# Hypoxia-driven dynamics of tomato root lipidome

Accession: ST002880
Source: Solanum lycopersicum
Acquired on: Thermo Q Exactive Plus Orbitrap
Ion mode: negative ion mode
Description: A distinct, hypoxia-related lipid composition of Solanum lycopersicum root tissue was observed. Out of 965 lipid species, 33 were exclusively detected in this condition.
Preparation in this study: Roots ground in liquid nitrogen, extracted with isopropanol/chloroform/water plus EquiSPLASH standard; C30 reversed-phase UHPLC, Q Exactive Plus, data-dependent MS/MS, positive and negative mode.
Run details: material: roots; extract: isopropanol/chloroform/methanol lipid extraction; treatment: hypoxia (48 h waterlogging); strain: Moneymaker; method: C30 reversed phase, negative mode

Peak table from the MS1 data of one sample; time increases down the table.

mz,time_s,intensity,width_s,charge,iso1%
367.9066,1827,1.7e5,217,-,-
196.8107,1827,1.2e5,84,-,-
371.2243,1829,4.2e5,579,-,-
193.8149,1829,3.0e5,109,-,-
127.0024,1829,6.5e4,63,-,-
179.8396,1830,4.7e5,147,-,-
422.1856,1830,6.6e4,89,-,-
165.0184,1832,9.5e4,388,-,-
200.8049,1832,8.6e4,61,-,-
183.0655,1832,8.0e4,396,-,-
300.9196,1834,6.8e4,169,-,-
241.7578,1834,6.0e4,47,-,-
359.1898,1835,3.5e5,566,-,-
384.2628,1835,3.2e5,615,-,-
361.1869,1835,1.1e5,543,-,-
417.2298,1835,5.9e4,66,-,-
138.0185,1837,4.6e5,138,-,-
162.8381,1837,1.8e5,135,-,-
339.2540,1837,5.1e4,13,-,-
181.8367,1838,4.5e5,143,-,-
160.8409,1838,2.1e5,130,-,-
242.1760,1838,5.1e4,281,-,-
427.2853,1840,5.9e4,139,-,-
115.0022,1840,5.8e4,170,-,-
121.0282,1842,3.5e5,1053,1,9
112.9805,1842,2.4e5,32,-,-
112.9977,1842,8.3e4,21,-,-
137.0344,1842,7.6e4,370,-,-
164.8351,1842,6.8e4,81,-,-
319.8172,1842,5.6e4,23,-,-
220.8138,1843,2.7e5,159,-,-
158.8919,1843,6.0e4,10,-,-
113.0594,1845,6.1e4,417,-,-
339.1999,1845,5.4e4,165,-,-
232.0435,1847,2.1e5,1032,-,-
222.8108,1847,1.0e5,134,-,-
198.8077,1848,1.4e5,97,-,-
163.1116,1848,7.9e4,303,-,-
183.8338,1850,1.5e5,130,-,-
158.8918,1850,8.0e4,10,-,-
218.8168,1853,2.7e5,146,-,-
112.9974,1853,6.3e4,13,-,-
233.1656,1858,7.5e4,135,-,-
271.8319,1858,5.4e4,92,-,-
228.9825,1858,5.1e4,344,-,-
138.0185,1859,4.5e5,8,-,-
259.8537,1859,5.4e4,89,-,-
112.9802,1861,2.6e5,32,-,-
369.1936,1861,5.8e4,13,-,-
113.0244,1864,1.3e5,23,-,-
257.8567,1866,7.8e4,117,-,-
112.9976,1866,7.6e4,29,-,-
215.1284,1866,6.5e4,15,-,-
155.0339,1866,5.9e4,285,-,-
137.0232,1868,2.6e5,647,-,-
158.8919,1868,7.6e4,10,-,-
299.8662,1869,5.2e4,128,-,-
341.2400,1871,1.9e5,268,-,-
325.1845,1871,7.2e4,209,-,-
203.7985,1872,5.7e4,76,-,-
117.0179,1874,2.0e5,1310,-,-
277.8213,1874,1.9e5,146,-,-
124.9901,1874,1.4e5,608,-,-
212.8452,1874,8.2e4,29,-,-
100.9322,1877,5.2e5,94,-,-
112.9462,1877,2.2e5,16,-,-
158.8921,1879,9.6e4,19,-,-
112.9448,1881,2.5e5,57,-,-
112.9801,1884,2.8e5,31,-,-
127.0388,1885,1.1e5,740,-,-
385.2659,1885,5.5e4,157,-,-
211.8457,1887,7.2e4,21,-,-
195.0656,1894,5.2e4,36,-,-
158.8920,1895,7.5e4,6,-,-
152.0342,1902,1.7e5,690,-,-
158.8920,1902,7.4e4,10,-,-
145.0396,1903,5.8e4,313,-,-
162.0187,1905,1.5e5,896,-,-
261.1344,1905,1.0e5,772,-,-
113.0241,1907,2.2e5,41,-,-
112.9976,1907,7.8e4,26,-,-
368.9616,1911,1.1e5,196,-,-
158.8921,1911,9.7e4,24,-,-
211.0971,1911,6.2e4,475,-,-
138.0185,1913,4.8e5,243,-,-
213.1128,1913,6.2e4,29,-,-
187.1332,1913,5.4e4,464,-,-
232.9864,1915,2.5e5,420,-,-
112.9970,1916,9.2e4,11,-,-
125.0231,1916,8.9e4,733,-,-
193.0346,1918,8.2e4,55,-,-
159.1016,1918,7.3e4,581,-,-
211.8458,1918,5.9e4,19,-,-
112.9801,1926,2.8e5,45,-,-
408.1723,1926,6.0e4,255,-,-
100.9322,1934,4.9e5,24,-,-
407.1688,1934,2.7e5,477,-,-
212.8452,1934,6.2e4,219,-,-
112.9446,1936,2.6e5,26,-,-
113.0245,1936,8.1e4,16,-,-
